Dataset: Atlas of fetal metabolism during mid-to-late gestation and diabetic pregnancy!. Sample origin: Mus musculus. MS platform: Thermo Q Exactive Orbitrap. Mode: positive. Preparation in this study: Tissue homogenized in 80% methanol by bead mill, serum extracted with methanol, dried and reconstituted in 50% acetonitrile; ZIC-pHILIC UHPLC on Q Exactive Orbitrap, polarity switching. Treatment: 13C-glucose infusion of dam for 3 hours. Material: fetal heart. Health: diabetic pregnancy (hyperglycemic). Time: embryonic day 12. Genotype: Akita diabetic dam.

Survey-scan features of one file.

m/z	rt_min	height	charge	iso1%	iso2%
185.153	18.09	6.6e3	-	-	-
678.786	18.09	6.4e3	-	-	-
562.815	18.09	4.7e3	-	-	-
89.108	18.15	1.4e5	1	7	-
801.311	18.15	1.2e4	-	-	-
720.773	18.15	1.1e4	-	-	-
506.872	18.15	7.3e3	-	-	-
804.755	18.21	1.3e4	-	-	-
623.827	18.21	1.2e4	-	-	-
675.839	18.21	8.9e3	-	-	-
658.772	18.21	8.9e3	-	-	-
781.302	18.21	6.8e3	-	-	-
79.022	18.27	1.1e5	-	-	-
128.935	18.27	7.1e4	-	-	-
727.819	18.27	5.0e4	1	18	-
590.855	18.27	4.9e4	-	-	-
789.819	18.27	3.8e4	-	-	-
601.846	18.27	3.8e4	-	-	-
261.120	18.27	3.4e4	-	-	-
166.975	18.27	2.3e4	-	-	-
665.818	18.27	1.6e4	-	-	-
833.782	18.27	1.6e4	-	-	-
928.755	18.27	1.6e4	-	-	-
759.321	18.27	1.6e4	-	-	-
212.175	18.27	1.4e4	-	-	-
927.284	18.27	1.4e4	-	-	-
969.276	18.27	1.2e4	2	89	-
770.311	18.27	1.1e4	-	-	-
143.984	18.27	1.0e4	-	-	-
165.012	18.27	8.8e3	-	-	-
497.854	18.27	8.3e3	-	-	-
591.356	18.27	8.2e3	-	-	-
128.948	18.32	7.3e4	-	-	-
663.846	18.32	6.0e4	1	17	-
685.828	18.32	5.7e4	-	-	-
853.792	18.32	5.1e4	1	17	-
906.774	18.32	5.0e4	1	16	-
822.792	18.32	4.8e4	1	18	-
643.837	18.32	4.5e4	-	-	-
895.783	18.32	4.0e4	-	-	-
614.810	18.32	3.8e4	-	-	-
937.774	18.32	3.8e4	1	19	-
873.802	18.32	3.1e4	-	-	-
579.864	18.32	3.0e4	-	-	-
696.818	18.32	2.7e4	-	-	-
717.330	18.32	2.4e4	2	92	-
915.792	18.32	2.1e4	-	-	-
405.198	18.32	1.9e4	-	-	-
128.945	18.32	1.8e4	-	-	-
854.293	18.32	1.7e4	2	52	-
633.347	18.32	1.6e4	-	-	-
749.800	18.32	1.6e4	-	-	-
128.963	18.32	1.6e4	-	-	-
875.773	18.32	1.5e4	-	-	-
885.294	18.32	1.4e4	2	128	-
581.837	18.32	1.3e4	-	-	-
938.276	18.32	1.3e4	2	57	-
528.854	18.32	1.3e4	-	-	-
959.756	18.32	1.2e4	-	-	-
896.285	18.32	1.2e4	-	-	-
592.800	18.32	1.2e4	-	-	-
706.338	18.32	1.1e4	-	-	-
812.302	18.32	1.1e4	2	89	-
748.329	18.32	1.0e4	-	-	-
866.755	18.32	7.8e3	-	-	-
111.081	18.32	7.4e3	-	-	-
127.075	18.32	7.0e3	-	-	-
602.347	18.32	6.5e3	-	-	-
632.846	18.38	2.2e5	1	12	-
548.864	18.38	2.2e5	1	7	4
464.882	18.38	2.1e5	1	7	-
716.828	18.38	1.9e5	1	12	4
486.863	18.38	1.8e5	1	7	-
380.873	18.38	1.7e5	-	-	-
424.863	18.38	1.6e5	-	-	-
89.108	18.38	1.5e5	1	7	-
800.810	18.38	1.4e5	1	13	-
128.937	18.38	1.3e5	-	-	-
884.792	18.38	1.2e5	1	15	-
128.969	18.38	1.2e5	-	-	-
446.845	18.38	1.2e5	1	6	-
570.845	18.38	1.1e5	1	8	-
128.958	18.38	8.6e4	-	-	-
128.992	18.38	7.9e4	-	-	-
758.819	18.38	7.7e4	1	14	-
968.775	18.38	6.9e4	1	15	-
676.810	18.38	6.5e4	-	-	-
128.915	18.38	6.0e4	-	-	-
842.801	18.38	5.9e4	1	21	-
256.058	18.38	5.9e4	-	-	-
592.827	18.38	5.6e4	-	-	-
168.921	18.38	5.1e4	-	-	-
168.968	18.38	5.1e4	-	-	-
621.855	18.38	5.1e4	1	13	-
811.801	18.38	5.0e4	1	19	-
128.957	18.38	4.9e4	-	-	-
926.784	18.38	4.9e4	1	20	-
769.810	18.38	4.9e4	1	12	-
747.828	18.38	4.5e4	-	-	-
486.837	18.38	4.4e4	-	-	-
